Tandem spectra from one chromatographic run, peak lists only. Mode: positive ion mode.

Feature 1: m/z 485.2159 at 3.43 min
MZ: 59.0678; 485.2123; 485.2186
INTENSITY: 44; 1000; 453

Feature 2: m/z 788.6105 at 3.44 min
MZ: 117.1256; 155.1794; 745.3607; 788.6060; 788.6140
INTENSITY: 37; 37; 37; 1000; 661

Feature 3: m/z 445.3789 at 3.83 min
MZ: 59.0591; 59.0656; 429.0721
INTENSITY: 392; 1000; 392

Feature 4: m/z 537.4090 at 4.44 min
MZ: 281.0438; 282.0443; 504.0997; 505.1090; 520.1501; 537.4114
INTENSITY: 392; 392; 392; 392; 608; 1000

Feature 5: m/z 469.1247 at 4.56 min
MZ: 59.0632; 405.1718; 411.1862; 460.8394; 469.1202
INTENSITY: 81; 252; 163; 163; 1000

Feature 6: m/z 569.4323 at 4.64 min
MZ: 123.0787; 477.3578; 552.4515; 569.4370
INTENSITY: 40; 80; 80; 1000

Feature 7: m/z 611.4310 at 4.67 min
MZ: 355.0701; 356.0825; 611.4319
INTENSITY: 282; 282; 1000

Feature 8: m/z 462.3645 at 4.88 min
MZ: 341.0136; 429.0774; 429.0832; 429.0978; 445.1045; 445.1134; 445.1254; 445.1492; 445.2386; 462.3638; 462.3699
INTENSITY: 332; 332; 609; 332; 446; 946; 1000; 223; 114; 223; 223

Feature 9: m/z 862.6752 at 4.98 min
MZ: 310.1663; 769.4210; 775.1851; 776.7043; 862.6744
INTENSITY: 46; 46; 46; 46; 1000

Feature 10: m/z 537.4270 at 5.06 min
MZ: 59.0600; 59.0643; 282.0538; 504.1095; 520.1343; 537.4248; 537.4313
INTENSITY: 151; 114; 151; 114; 114; 1000; 853

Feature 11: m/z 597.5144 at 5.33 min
MZ: 178.1161; 553.9300; 580.4674; 580.4810; 597.5192
INTENSITY: 40; 80; 80; 164; 1000

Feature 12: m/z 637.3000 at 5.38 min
MZ: 628.9680; 637.3083
INTENSITY: 645; 1000

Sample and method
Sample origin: Homo sapiens
Preparation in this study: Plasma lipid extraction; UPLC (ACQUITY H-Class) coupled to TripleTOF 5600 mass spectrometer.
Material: plasma
Data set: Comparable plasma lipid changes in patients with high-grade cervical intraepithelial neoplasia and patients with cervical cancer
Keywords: Cervical cancer, Lipid metabolism
